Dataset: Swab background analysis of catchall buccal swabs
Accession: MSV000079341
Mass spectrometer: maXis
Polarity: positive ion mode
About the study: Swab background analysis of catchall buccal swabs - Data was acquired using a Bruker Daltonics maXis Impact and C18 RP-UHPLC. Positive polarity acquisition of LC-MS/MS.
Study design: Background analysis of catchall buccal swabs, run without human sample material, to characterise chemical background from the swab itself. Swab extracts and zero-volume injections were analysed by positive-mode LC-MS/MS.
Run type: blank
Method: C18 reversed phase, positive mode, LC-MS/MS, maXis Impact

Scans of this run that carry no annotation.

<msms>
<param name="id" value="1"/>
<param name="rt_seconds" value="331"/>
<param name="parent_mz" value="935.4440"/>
<moz>935.4442 217.1061 155.0700 173.0806 914.4697 932.4962 261.1334 389.1794 915.4719 434.2095</moz>
<relInt>100 3 3 2 2 2 1 1 1 1</relInt>
</msms>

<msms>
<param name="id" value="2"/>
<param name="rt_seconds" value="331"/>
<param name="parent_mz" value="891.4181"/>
<moz>891.4182 155.0703 217.1078 156.0735 218.1109 870.4366 390.1843 173.0807 671.2935 433.2040</moz>
<relInt>100 3 2 2 2 2 2 2 1 1</relInt>
</msms>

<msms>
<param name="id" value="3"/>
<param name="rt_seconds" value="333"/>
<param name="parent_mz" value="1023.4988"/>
<moz>1023.4946 155.0684 672.2955 814.6595 173.0815 199.0943 261.1343 217.1090 799.2639 804.0430</moz>
<relInt>100 10 9 6 6 6 6 5 5 5</relInt>
</msms>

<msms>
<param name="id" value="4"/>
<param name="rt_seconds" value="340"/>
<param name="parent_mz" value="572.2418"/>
<moz>572.2419 155.0692 173.0815 422.1871 217.1083 358.1635 561.2620 273.0633 79.0659 309.9948</moz>
<relInt>100 43 21 15 15 14 14 13 11 11</relInt>
</msms>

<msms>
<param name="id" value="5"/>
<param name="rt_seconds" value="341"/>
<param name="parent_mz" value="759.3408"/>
<moz>759.3376 644.0138 757.3230 136.0730 155.0724 172.0973 649.3101 612.7358 752.3973 177.0939</moz>
<relInt>100 16 13 11 9 7 5 5 5 5</relInt>
</msms>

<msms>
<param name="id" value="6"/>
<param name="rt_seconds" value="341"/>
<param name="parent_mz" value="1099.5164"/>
<moz>433.2052 217.1083 155.0703 649.3044 605.2759 650.3110 173.0826 389.1793 1081.5033 434.2157</moz>
<relInt>100 70 67 58 38 33 33 29 28 27</relInt>
</msms>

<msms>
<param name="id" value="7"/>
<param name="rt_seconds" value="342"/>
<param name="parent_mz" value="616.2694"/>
<moz>616.2660 155.0705 156.0728 173.0829 101.0570 217.1080 257.0537 291.0818 558.0207 261.1293</moz>
<relInt>100 33 21 21 19 18 16 16 15 14</relInt>
</msms>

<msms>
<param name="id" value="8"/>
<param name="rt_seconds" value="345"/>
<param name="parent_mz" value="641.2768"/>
<moz>641.2784 155.0675 186.1171 622.0192 291.1395 285.0137 602.0222 391.1591 156.9857 259.1090</moz>
<relInt>100 8 8 7 6 5 5 5 5 5</relInt>
</msms>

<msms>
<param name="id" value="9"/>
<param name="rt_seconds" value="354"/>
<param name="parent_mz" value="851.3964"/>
<moz>437.1929 438.1966 439.1977 155.0736 844.0603 719.8623 591.0317 851.4025 120.0918 580.1302</moz>
<relInt>100 43 11 8 8 7 6 6 6 6</relInt>
</msms>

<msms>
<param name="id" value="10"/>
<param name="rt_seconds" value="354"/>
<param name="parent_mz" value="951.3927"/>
<moz>951.3967 213.1072 550.4658 220.0826 313.0586 615.3375 187.1194 126.0376 219.0809 264.8662</moz>
<relInt>100 11 11 11 11 11 10 10 10 10</relInt>
</msms>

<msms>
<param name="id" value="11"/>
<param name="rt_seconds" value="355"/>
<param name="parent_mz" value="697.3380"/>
<moz>697.3322 155.0708 173.0805 217.1060 686.8442 687.3460 208.1040 111.0452 156.0741 694.3362</moz>
<relInt>100 78 33 24 22 21 20 20 13 12</relInt>
</msms>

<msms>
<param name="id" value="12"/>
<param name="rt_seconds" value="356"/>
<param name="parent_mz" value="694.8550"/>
<moz>155.0712 208.1023 217.1086 173.0805 261.1359 686.8433 686.3423 433.2055 653.3101 111.0455</moz>
<relInt>100 37 29 24 24 22 21 18 16 16</relInt>
</msms>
